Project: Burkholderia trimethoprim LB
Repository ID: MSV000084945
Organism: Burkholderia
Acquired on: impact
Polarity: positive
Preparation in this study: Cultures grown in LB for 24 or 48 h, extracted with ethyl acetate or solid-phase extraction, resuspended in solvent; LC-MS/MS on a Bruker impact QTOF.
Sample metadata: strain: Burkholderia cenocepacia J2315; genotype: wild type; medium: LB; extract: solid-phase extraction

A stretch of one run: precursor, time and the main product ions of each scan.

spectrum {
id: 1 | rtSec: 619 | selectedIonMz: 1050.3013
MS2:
155.089, 7; 229.166, 100; 230.169, 11; 261.020, 21; 262.023, 2
263.016, 2; 274.169, 2; 302.165, 11; 376.242, 8; 399.223, 4
530.323, 16; 531.327, 4
}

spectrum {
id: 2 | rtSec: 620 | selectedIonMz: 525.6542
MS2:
70.068, 24; 120.086, 4; 127.093, 11; 155.089, 23; 199.034, 29
212.007, 10; 213.013, 6; 227.031, 25; 229.167, 45; 245.996, 12
261.020, 100; 262.021, 12; 263.017, 13
}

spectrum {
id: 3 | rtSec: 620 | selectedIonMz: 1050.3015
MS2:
155.089, 7; 229.166, 100; 230.169, 11; 261.020, 22; 262.023, 3
274.169, 2; 302.165, 11; 376.242, 8; 399.222, 4; 530.323, 16
531.327, 4
}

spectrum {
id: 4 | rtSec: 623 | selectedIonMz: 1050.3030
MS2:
155.089, 7; 229.166, 100; 230.170, 9; 261.020, 20; 262.023, 2
302.165, 9; 376.241, 7; 399.223, 3; 530.323, 12; 531.326, 3
}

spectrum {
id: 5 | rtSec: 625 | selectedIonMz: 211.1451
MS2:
70.069, 100; 86.101, 97; 98.064, 90; 114.096, 22; 138.134, 43
154.081, 63; 183.159, 29
}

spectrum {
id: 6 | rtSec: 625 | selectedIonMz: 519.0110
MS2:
69.037, 6; 155.077, 9; 199.034, 25; 212.006, 13; 227.030, 24
241.120, 4; 245.995, 11; 261.020, 100; 262.024, 14; 263.016, 10
409.997, 9; 471.029, 11
}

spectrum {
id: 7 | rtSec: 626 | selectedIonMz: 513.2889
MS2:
70.068, 22; 72.084, 14; 120.087, 12; 171.158, 21; 199.154, 20
217.145, 10; 245.125, 100; 246.132, 9; 342.198, 10; 414.240, 18
440.034, 64; 441.038, 9; 482.046, 48; 483.048, 11
}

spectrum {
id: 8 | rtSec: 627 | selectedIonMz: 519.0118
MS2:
155.078, 4; 199.035, 29; 212.006, 12; 213.013, 4; 214.023, 4
227.031, 20; 245.996, 10; 261.020, 100; 262.024, 9; 263.017, 7
409.997, 8; 425.022, 4; 471.030, 12
}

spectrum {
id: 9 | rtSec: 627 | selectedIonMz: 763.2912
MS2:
70.069, 6; 229.166, 16; 261.021, 8; 344.098, 23; 394.079, 51
395.083, 10; 396.077, 6; 422.076, 47; 423.079, 11; 424.073, 7
507.170, 100; 508.172, 24; 509.168, 14; 535.164, 8
}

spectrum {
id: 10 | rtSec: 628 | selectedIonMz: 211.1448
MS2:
70.068, 100; 86.100, 98; 98.065, 94; 114.096, 23; 138.135, 49
154.082, 68; 183.158, 39
}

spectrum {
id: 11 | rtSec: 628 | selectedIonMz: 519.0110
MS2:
199.034, 28; 212.006, 12; 213.014, 5; 227.031, 23; 245.996, 9
261.020, 100; 262.023, 13; 263.016, 10; 409.996, 9; 471.030, 11
}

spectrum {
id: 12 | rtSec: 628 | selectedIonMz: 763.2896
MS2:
70.068, 9; 229.165, 14; 261.020, 9; 344.098, 25; 392.295, 5
394.079, 59; 395.082, 10; 396.079, 6; 422.076, 49; 423.080, 8
507.169, 100; 508.171, 27; 509.167, 14; 535.168, 7
}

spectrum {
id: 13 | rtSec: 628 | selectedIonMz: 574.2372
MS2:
70.068, 26; 199.034, 11; 201.133, 10; 227.031, 16; 229.166, 33
230.169, 6; 261.020, 100; 262.023, 12; 263.017, 9; 312.152, 7
314.223, 15; 330.081, 10; 383.247, 13; 493.156, 11
}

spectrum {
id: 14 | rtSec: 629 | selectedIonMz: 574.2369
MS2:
70.068, 36; 199.034, 15; 201.133, 7; 227.031, 17; 229.166, 63
230.169, 8; 261.020, 100; 262.022, 13; 263.017, 9; 314.223, 18
330.081, 24; 383.248, 26; 493.153, 22; 521.149, 8
}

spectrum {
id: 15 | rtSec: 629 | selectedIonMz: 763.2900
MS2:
229.166, 4; 261.020, 2; 344.097, 9; 392.296, 100; 393.299, 24
394.079, 16; 394.302, 3; 395.084, 2; 422.076, 15; 423.079, 4
507.169, 34; 508.171, 7; 509.167, 5; 535.166, 2
}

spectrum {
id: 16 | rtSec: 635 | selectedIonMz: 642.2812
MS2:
70.068, 9; 84.048, 3; 86.100, 7; 101.076, 5; 120.086, 3
245.125, 100; 246.128, 10; 330.081, 8; 342.198, 5; 427.291, 2
429.155, 15; 430.157, 4; 455.289, 3; 457.151, 6
}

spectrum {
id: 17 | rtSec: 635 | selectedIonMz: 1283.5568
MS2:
330.081, 30; 429.155, 32; 455.288, 22; 457.151, 73; 458.154, 19
583.353, 62; 584.354, 19; 827.470, 100; 828.473, 47; 829.475, 12
911.430, 16; 1039.495, 41; 1040.497, 26; 1041.498, 13
}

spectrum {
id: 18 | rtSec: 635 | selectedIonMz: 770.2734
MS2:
70.069, 10; 183.158, 2; 229.166, 100; 230.169, 11; 298.017, 46
299.019, 7; 300.013, 4; 367.078, 10; 395.075, 13; 396.076, 3
}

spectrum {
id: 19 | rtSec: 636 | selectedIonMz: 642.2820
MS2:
70.068, 12; 84.048, 4; 86.100, 8; 101.076, 6; 245.125, 100
246.128, 11; 330.081, 11; 342.198, 7; 427.291, 3; 429.155, 22
430.157, 5; 431.152, 3; 455.288, 4; 457.151, 9
}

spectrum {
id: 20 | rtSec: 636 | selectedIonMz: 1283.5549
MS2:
330.081, 27; 429.155, 37; 455.288, 23; 457.151, 75; 458.154, 16
583.353, 66; 584.355, 23; 827.469, 100; 828.473, 43; 829.474, 10
911.428, 16; 1039.494, 42; 1040.497, 26; 1041.498, 10
}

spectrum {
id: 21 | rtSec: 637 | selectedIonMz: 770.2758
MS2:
70.068, 11; 229.166, 100; 230.170, 10; 298.017, 47; 299.020, 6
300.014, 4; 367.078, 8; 395.074, 11; 396.079, 2
}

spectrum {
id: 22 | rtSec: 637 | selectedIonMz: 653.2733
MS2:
70.069, 5; 229.166, 4; 244.142, 5; 245.125, 14; 261.020, 5
330.082, 46; 331.084, 7; 332.079, 8; 358.078, 11; 429.155, 100
430.159, 23; 431.153, 16; 457.151, 7
}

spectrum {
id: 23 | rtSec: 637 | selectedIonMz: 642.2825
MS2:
70.068, 12; 84.048, 4; 86.100, 8; 101.076, 6; 245.125, 100
246.128, 11; 330.081, 11; 342.198, 7; 427.292, 3; 429.155, 23
430.158, 5; 431.153, 3; 455.288, 5; 457.151, 10
}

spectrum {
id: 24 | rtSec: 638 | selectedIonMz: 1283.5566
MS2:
330.081, 29; 429.154, 38; 455.287, 29; 457.151, 83; 458.154, 20
459.149, 11; 583.353, 75; 584.355, 21; 827.469, 100; 828.472, 42
829.474, 11; 911.431, 16; 1039.494, 41; 1040.498, 23
}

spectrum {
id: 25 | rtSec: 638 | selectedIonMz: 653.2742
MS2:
70.069, 7; 131.124, 11; 200.150, 5; 244.141, 6; 245.125, 18
261.019, 7; 330.081, 49; 331.083, 10; 332.079, 6; 358.078, 10
429.154, 100; 430.158, 24; 431.151, 15; 457.152, 7
}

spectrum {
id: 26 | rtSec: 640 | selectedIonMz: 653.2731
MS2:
70.069, 9; 131.124, 43; 200.149, 20; 229.166, 8; 244.142, 9
245.124, 12; 261.019, 17; 330.082, 53; 358.078, 17; 429.155, 100
430.157, 25; 431.154, 19; 651.427, 11
}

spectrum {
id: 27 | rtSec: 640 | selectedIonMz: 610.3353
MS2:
70.032, 70; 139.057, 46; 141.073, 38; 159.084, 100; 160.087, 8
228.110, 26; 314.977, 11; 316.973, 11; 348.271, 11; 380.299, 8
388.268, 7; 406.280, 9; 452.286, 80; 453.290, 18
}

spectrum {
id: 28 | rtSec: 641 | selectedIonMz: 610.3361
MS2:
70.032, 65; 90.059, 6; 139.057, 38; 141.073, 36; 159.084, 100
228.109, 26; 330.260, 8; 348.271, 9; 380.298, 8; 388.268, 8
406.279, 8; 452.287, 87; 453.290, 22; 521.312, 9
}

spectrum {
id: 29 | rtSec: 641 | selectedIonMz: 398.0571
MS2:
123.033, 3; 171.037, 4; 199.034, 32; 200.037, 3; 212.007, 20
213.013, 8; 214.021, 6; 227.031, 24; 230.972, 3; 245.996, 12
246.998, 2; 261.020, 100; 262.022, 12; 263.016, 8
}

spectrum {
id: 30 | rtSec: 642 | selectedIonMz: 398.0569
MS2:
123.032, 2; 171.038, 4; 184.010, 2; 199.034, 36; 200.038, 3
212.006, 22; 213.013, 6; 214.021, 6; 227.031, 24; 228.033, 3
245.996, 15; 261.020, 100; 262.022, 12; 263.016, 7
}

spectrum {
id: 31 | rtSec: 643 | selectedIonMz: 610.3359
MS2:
70.032, 66; 90.059, 7; 95.090, 7; 139.057, 37; 141.073, 39
159.084, 100; 228.109, 22; 330.258, 10; 348.270, 11; 380.298, 7
388.266, 11; 452.287, 81; 453.288, 20; 521.310, 9
}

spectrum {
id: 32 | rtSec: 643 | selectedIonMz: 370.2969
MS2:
81.074, 6; 83.090, 6; 90.059, 100; 95.090, 14; 97.106, 5
107.090, 6; 109.107, 7; 334.290, 8; 352.302, 42; 353.303, 12
}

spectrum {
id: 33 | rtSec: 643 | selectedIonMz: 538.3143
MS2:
70.032, 62; 84.048, 7; 87.059, 14; 95.090, 10; 109.106, 7
139.057, 100; 156.084, 32; 330.260, 9; 348.272, 10; 362.288, 9
388.267, 7; 452.286, 67; 453.289, 17; 521.310, 9
}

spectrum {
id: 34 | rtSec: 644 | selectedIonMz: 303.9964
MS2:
207.999, 17; 209.006, 12; 210.014, 17; 211.021, 23; 222.015, 13
223.022, 45; 224.029, 21; 240.979, 19; 241.988, 83; 256.004, 32
257.012, 100; 258.014, 13; 273.961, 18; 288.986, 13
}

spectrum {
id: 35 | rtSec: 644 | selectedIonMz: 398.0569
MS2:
123.033, 3; 171.038, 5; 199.034, 37; 200.038, 3; 212.006, 19
213.013, 6; 214.022, 4; 227.031, 21; 228.033, 3; 230.972, 3
245.995, 16; 261.020, 100; 262.022, 11; 263.016, 8
}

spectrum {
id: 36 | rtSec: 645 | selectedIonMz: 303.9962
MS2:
180.003, 11; 207.999, 15; 209.006, 17; 210.014, 18; 211.022, 30
223.023, 54; 224.029, 14; 240.980, 16; 241.988, 80; 242.990, 10
256.003, 23; 257.012, 100; 258.014, 14; 288.986, 12
}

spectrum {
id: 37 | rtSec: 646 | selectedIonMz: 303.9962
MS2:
180.002, 10; 207.999, 15; 209.007, 13; 210.014, 15; 211.021, 29
223.022, 53; 224.029, 13; 240.980, 16; 241.988, 85; 242.990, 10
256.004, 17; 257.012, 100; 258.015, 12; 259.009, 9
}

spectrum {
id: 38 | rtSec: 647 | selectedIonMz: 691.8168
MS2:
70.069, 14; 86.100, 14; 120.087, 8; 199.118, 19; 227.113, 42
229.131, 11; 245.125, 10; 330.083, 8; 342.198, 8; 344.198, 100
345.202, 21; 429.155, 20; 455.286, 10; 457.150, 12
}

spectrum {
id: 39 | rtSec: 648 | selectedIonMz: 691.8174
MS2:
70.068, 19; 86.101, 15; 101.076, 8; 199.117, 26; 227.113, 39
229.129, 13; 245.129, 13; 330.080, 9; 342.198, 9; 344.198, 100
345.202, 21; 429.155, 20; 455.290, 9; 457.151, 16
}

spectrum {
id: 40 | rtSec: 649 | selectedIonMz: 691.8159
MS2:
70.068, 14; 86.101, 14; 101.075, 11; 199.117, 17; 227.113, 28
229.130, 11; 245.126, 10; 330.081, 9; 342.198, 9; 344.198, 100
345.202, 18; 429.155, 17; 455.287, 8; 457.150, 10
}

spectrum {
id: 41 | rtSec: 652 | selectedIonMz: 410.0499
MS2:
300.077, 10; 328.072, 38; 329.078, 12; 346.032, 11; 347.039, 12
348.045, 10; 361.053, 22; 362.063, 100; 363.066, 27; 380.020, 73
381.023, 16; 395.043, 12
}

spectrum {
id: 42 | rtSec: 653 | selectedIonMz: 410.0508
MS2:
300.077, 15; 328.073, 36; 329.077, 14; 346.030, 12; 347.038, 12
348.046, 9; 361.053, 27; 362.062, 100; 363.065, 20; 380.019, 63
381.023, 14; 395.042, 20
}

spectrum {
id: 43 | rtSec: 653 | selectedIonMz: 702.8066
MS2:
70.069, 7; 330.081, 27; 344.199, 10; 358.079, 13; 429.155, 100
430.158, 24; 431.151, 17; 457.151, 12; 653.299, 12
}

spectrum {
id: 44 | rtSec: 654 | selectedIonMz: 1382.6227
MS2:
330.081, 19; 429.153, 18; 455.288, 16; 457.150, 49; 583.352, 56
584.353, 16; 911.428, 22; 912.433, 13; 926.542, 100; 927.545, 55
928.548, 14; 1039.494, 72; 1040.496, 42; 1041.496, 23
}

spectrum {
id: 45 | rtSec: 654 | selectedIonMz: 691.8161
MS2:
70.068, 13; 86.100, 11; 101.076, 8; 199.117, 19; 227.113, 32
229.129, 12; 330.081, 12; 342.198, 9; 344.198, 100; 345.201, 18
429.154, 30; 430.157, 7; 455.287, 10; 457.151, 15
}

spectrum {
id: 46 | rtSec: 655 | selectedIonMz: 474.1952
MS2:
70.068, 92; 72.084, 100; 330.080, 90; 404.650, 58; 405.151, 33
429.155, 60; 440.034, 55
}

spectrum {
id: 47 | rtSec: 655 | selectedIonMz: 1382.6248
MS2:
330.081, 18; 429.153, 23; 455.287, 16; 457.150, 64; 458.154, 13
472.263, 16; 583.352, 63; 584.354, 21; 911.432, 23; 926.542, 100
927.545, 51; 1039.494, 64; 1040.496, 37; 1041.495, 17
}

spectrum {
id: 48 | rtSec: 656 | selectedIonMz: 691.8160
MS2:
70.068, 11; 86.100, 10; 101.076, 7; 199.117, 16; 227.113, 29
229.129, 11; 330.081, 12; 342.198, 8; 344.198, 100; 345.201, 17
429.154, 29; 430.157, 7; 455.287, 10; 457.150, 17
}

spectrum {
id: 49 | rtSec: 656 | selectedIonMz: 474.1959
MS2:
70.068, 91; 72.084, 95; 130.056, 23; 330.081, 100; 331.082, 19
350.823, 18; 358.076, 21; 404.650, 56; 405.151, 33; 429.155, 50
440.036, 21; 441.190, 28; 461.195, 28
}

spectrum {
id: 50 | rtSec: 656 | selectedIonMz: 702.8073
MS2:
227.113, 5; 330.081, 30; 331.083, 7; 332.078, 5; 344.198, 16
358.077, 12; 429.154, 100; 430.155, 24; 431.151, 16; 457.149, 14
458.153, 3; 653.298, 8; 653.804, 5; 691.848, 5
}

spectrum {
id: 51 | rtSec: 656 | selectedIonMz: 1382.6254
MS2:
330.080, 16; 429.154, 20; 455.287, 15; 457.150, 58; 458.152, 13
472.263, 13; 583.352, 70; 584.355, 18; 911.431, 20; 926.542, 100
927.544, 44; 1039.495, 63; 1040.497, 38; 1041.496, 21
}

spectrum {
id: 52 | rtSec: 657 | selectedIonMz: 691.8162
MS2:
70.068, 12; 86.100, 10; 101.076, 7; 199.117, 17; 227.113, 30
229.129, 11; 330.081, 13; 342.198, 9; 344.198, 100; 345.201, 17
429.154, 31; 430.157, 7; 455.287, 10; 457.150, 17
}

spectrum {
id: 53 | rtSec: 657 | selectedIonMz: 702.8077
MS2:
70.069, 4; 227.114, 5; 330.081, 28; 331.083, 5; 332.078, 5
344.198, 16; 358.076, 10; 429.154, 100; 430.157, 22; 431.151, 14
457.151, 12; 653.302, 7; 653.804, 4; 692.347, 5
}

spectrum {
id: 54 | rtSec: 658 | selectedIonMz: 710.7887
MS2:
261.019, 40; 330.080, 37; 429.154, 100; 661.281, 71; 661.784, 42
}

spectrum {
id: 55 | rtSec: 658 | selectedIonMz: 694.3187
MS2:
70.068, 9; 86.100, 8; 199.117, 15; 227.113, 26; 229.129, 10
330.081, 11; 342.198, 7; 344.198, 100; 345.201, 20; 429.154, 23
455.287, 7; 457.150, 12; 691.846, 16; 692.347, 19
}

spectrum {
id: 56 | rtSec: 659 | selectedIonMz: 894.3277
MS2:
116.076, 4; 233.140, 23; 261.136, 11; 279.148, 4; 344.097, 13
378.083, 32; 379.087, 7; 406.079, 26; 407.082, 6; 491.173, 100
492.175, 28; 493.170, 12; 519.169, 14; 520.170, 5
}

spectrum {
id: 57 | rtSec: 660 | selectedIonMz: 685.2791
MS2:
70.068, 12; 215.149, 7; 229.165, 7; 330.081, 95; 331.084, 14
332.077, 8; 344.097, 49; 345.101, 7; 346.092, 5; 358.076, 29
443.170, 100; 444.173, 20; 445.169, 10; 471.166, 7
}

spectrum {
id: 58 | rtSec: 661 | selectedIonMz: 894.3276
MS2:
155.077, 6; 233.140, 26; 261.136, 15; 279.147, 8; 344.097, 14
378.083, 36; 379.088, 7; 406.079, 25; 407.082, 6; 491.173, 100
492.175, 28; 493.170, 13; 519.169, 15; 520.175, 5
}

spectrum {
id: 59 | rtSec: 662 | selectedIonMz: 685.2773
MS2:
70.068, 10; 110.076, 6; 215.148, 8; 229.166, 13; 245.124, 6
330.080, 88; 331.083, 15; 332.077, 10; 344.096, 47; 345.099, 6
358.076, 29; 443.170, 100; 444.174, 20; 445.170, 14
}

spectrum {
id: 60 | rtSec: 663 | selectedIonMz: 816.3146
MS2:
70.068, 6; 126.061, 4; 263.151, 60; 264.154, 7; 330.081, 51
331.083, 8; 332.077, 5; 358.076, 11; 360.209, 49; 361.212, 8
429.154, 100; 430.157, 20; 431.152, 11; 457.149, 8
}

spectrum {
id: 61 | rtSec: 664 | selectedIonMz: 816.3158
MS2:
70.068, 6; 126.061, 4; 263.152, 64; 264.155, 8; 330.081, 51
331.084, 8; 332.077, 5; 358.076, 14; 360.209, 53; 361.213, 10
429.154, 100; 430.156, 21; 431.151, 13; 457.151, 8
}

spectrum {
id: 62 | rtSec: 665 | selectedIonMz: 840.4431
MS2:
70.069, 10; 183.158, 13; 211.154, 8; 229.165, 100; 230.169, 13
289.087, 5; 374.179, 44; 375.182, 8; 402.176, 30; 403.180, 7
439.312, 27; 440.314, 6; 612.321, 11; 838.334, 11
}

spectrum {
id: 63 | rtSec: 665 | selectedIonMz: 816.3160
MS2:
70.068, 6; 126.061, 4; 263.151, 58; 264.155, 8; 330.081, 49
331.083, 8; 332.077, 5; 358.077, 13; 360.209, 48; 361.212, 9
429.154, 100; 430.157, 20; 431.151, 11; 457.150, 8
}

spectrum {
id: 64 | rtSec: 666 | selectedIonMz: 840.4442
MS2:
70.068, 11; 183.158, 12; 211.154, 7; 229.166, 100; 230.169, 13
289.086, 6; 374.179, 46; 375.183, 9; 402.175, 33; 403.179, 8
439.312, 28; 440.316, 8; 612.323, 12; 838.336, 18
}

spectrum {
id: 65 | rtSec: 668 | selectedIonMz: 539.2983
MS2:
70.032, 100; 95.089, 15; 113.076, 14; 121.107, 10; 139.057, 62
157.069, 31; 287.215, 10; 337.253, 50; 348.269, 14; 362.287, 10
380.297, 13; 388.266, 10; 452.285, 62; 453.288, 18
}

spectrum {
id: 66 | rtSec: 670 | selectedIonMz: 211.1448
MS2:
70.068, 100; 86.100, 99; 98.065, 81; 114.097, 29; 138.134, 32
154.081, 72; 183.158, 33; 193.085, 20
}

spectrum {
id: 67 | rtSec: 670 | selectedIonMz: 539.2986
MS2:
70.032, 100; 95.090, 13; 113.076, 13; 139.056, 65; 157.068, 36
287.215, 12; 319.243, 10; 337.254, 48; 338.257, 11; 348.270, 14
380.297, 11; 388.268, 9; 452.285, 72; 453.289, 14
}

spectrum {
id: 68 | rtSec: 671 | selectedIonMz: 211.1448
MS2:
70.068, 82; 86.100, 100; 98.065, 84; 114.097, 23; 138.133, 24
154.081, 60; 183.158, 39
}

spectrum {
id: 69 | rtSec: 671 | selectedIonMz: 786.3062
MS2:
171.100, 19; 181.105, 12; 199.033, 18; 215.149, 80; 227.030, 28
227.164, 42; 261.019, 100; 262.022, 12; 284.189, 18; 312.185, 53
395.248, 57; 413.238, 32; 526.327, 96; 527.330, 29
}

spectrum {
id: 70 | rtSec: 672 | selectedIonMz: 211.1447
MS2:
70.068, 80; 86.100, 100; 98.065, 98; 114.097, 24; 138.134, 34
154.081, 66; 183.158, 35
}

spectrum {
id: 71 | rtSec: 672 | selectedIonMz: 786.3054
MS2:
171.100, 23; 181.105, 10; 199.033, 19; 215.149, 67; 227.030, 23
227.165, 39; 261.019, 100; 284.189, 17; 312.185, 52; 395.247, 52
396.251, 11; 413.237, 28; 526.326, 91; 527.330, 25
}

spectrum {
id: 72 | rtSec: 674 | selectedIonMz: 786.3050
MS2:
171.100, 24; 181.105, 13; 199.034, 14; 215.149, 74; 227.030, 24
227.165, 46; 261.019, 100; 262.022, 12; 284.188, 18; 312.185, 50
395.248, 53; 413.238, 31; 526.327, 70; 527.330, 19
}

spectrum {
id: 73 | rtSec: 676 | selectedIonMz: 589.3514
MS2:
70.031, 37; 84.049, 6; 95.090, 5; 121.070, 94; 122.074, 7
138.097, 71; 139.101, 6; 207.122, 100; 208.126, 12; 261.020, 9
337.251, 5; 452.284, 62; 453.288, 21; 544.000, 6
}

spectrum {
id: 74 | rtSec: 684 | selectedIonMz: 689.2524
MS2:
171.100, 5; 199.033, 19; 212.006, 9; 227.030, 27; 227.164, 16
245.995, 5; 261.019, 100; 262.022, 13; 263.015, 11; 298.190, 35
299.192, 5; 316.180, 18; 429.269, 54; 430.272, 14
}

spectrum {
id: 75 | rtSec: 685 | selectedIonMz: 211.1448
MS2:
70.068, 85; 86.100, 85; 98.064, 100; 138.134, 24; 154.080, 54
183.158, 22
}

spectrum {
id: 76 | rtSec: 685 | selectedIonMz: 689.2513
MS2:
199.034, 25; 212.005, 6; 213.013, 6; 227.029, 25; 227.165, 18
245.996, 8; 261.019, 100; 262.021, 9; 263.016, 9; 298.190, 39
299.193, 7; 316.180, 14; 429.269, 54; 430.270, 11
}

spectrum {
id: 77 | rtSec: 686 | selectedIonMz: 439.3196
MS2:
70.032, 86; 71.035, 5; 90.059, 56; 141.072, 27; 159.084, 100
160.087, 10; 350.283, 11
}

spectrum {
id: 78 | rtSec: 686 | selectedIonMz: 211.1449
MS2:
70.068, 100; 86.100, 79; 98.064, 91; 114.097, 19; 138.134, 27
154.080, 64; 169.084, 16; 183.157, 38
}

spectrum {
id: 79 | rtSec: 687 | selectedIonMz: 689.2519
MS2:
171.100, 5; 199.033, 27; 212.006, 7; 227.030, 32; 227.165, 18
245.996, 8; 261.019, 100; 262.023, 10; 263.015, 10; 298.190, 40
312.186, 6; 316.180, 20; 429.269, 59; 430.273, 17
}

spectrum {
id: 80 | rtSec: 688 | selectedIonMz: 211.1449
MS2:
70.068, 84; 86.100, 71; 98.064, 100; 114.096, 15; 138.133, 21
154.081, 64; 169.083, 13; 183.157, 24
}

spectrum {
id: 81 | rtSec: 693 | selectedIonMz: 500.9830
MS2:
199.034, 13; 261.019, 50; 373.008, 22; 388.031, 85; 389.031, 23
391.971, 13; 405.988, 72; 406.993, 26; 438.969, 56; 440.967, 14
453.993, 100; 454.998, 21; 455.992, 29; 498.999, 17
}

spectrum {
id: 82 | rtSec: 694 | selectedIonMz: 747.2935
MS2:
188.152, 29; 199.034, 22; 215.149, 99; 227.029, 24; 229.145, 10
245.175, 33; 257.140, 9; 261.019, 92; 262.021, 12; 263.015, 10
273.172, 55; 374.224, 42; 487.313, 100; 488.317, 24
}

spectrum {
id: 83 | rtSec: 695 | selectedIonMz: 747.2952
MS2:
188.151, 28; 199.033, 19; 215.149, 96; 216.152, 10; 227.030, 25
229.145, 13; 245.176, 33; 261.019, 92; 262.021, 11; 263.015, 10
273.172, 52; 374.224, 37; 487.313, 100; 488.316, 23
}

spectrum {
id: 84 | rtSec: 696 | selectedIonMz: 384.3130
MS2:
72.047, 6; 81.074, 8; 90.059, 11; 95.090, 15; 104.075, 100
109.106, 7; 352.301, 20; 366.316, 6
}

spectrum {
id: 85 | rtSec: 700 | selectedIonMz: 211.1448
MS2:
70.068, 99; 86.101, 94; 98.064, 100; 114.097, 14; 138.133, 32
154.080, 61; 155.161, 15; 183.157, 44
}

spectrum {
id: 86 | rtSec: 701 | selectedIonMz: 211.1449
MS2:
70.068, 95; 86.100, 100; 98.064, 93; 114.096, 18; 138.133, 40
154.080, 71; 169.083, 16; 183.157, 32
}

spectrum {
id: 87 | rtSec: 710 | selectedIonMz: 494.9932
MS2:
199.033, 55; 212.006, 30; 213.012, 8; 214.022, 7; 227.029, 34
245.995, 22; 253.010, 25; 261.019, 100; 262.022, 14; 263.016, 10
414.981, 20; 447.007, 25; 477.002, 25; 478.008, 6
}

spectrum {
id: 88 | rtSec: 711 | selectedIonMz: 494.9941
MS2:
199.033, 41; 212.006, 18; 213.013, 7; 227.030, 28; 245.996, 14
247.001, 7; 253.009, 15; 261.019, 100; 262.021, 16; 263.016, 9
414.981, 15; 447.007, 21; 477.002, 21; 478.006, 7
}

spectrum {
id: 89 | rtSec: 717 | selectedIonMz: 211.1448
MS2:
70.068, 69; 86.100, 100; 98.064, 64; 114.097, 17; 138.134, 24
154.080, 49; 183.159, 28; 193.084, 14
}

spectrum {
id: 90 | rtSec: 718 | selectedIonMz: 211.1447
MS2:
70.068, 100; 86.100, 81; 98.064, 87; 114.096, 21; 138.133, 33
154.081, 54; 169.082, 13; 183.157, 32
}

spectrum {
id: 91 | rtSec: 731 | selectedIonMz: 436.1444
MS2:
70.068, 27; 86.100, 16; 116.075, 100; 117.079, 7; 433.010, 8
}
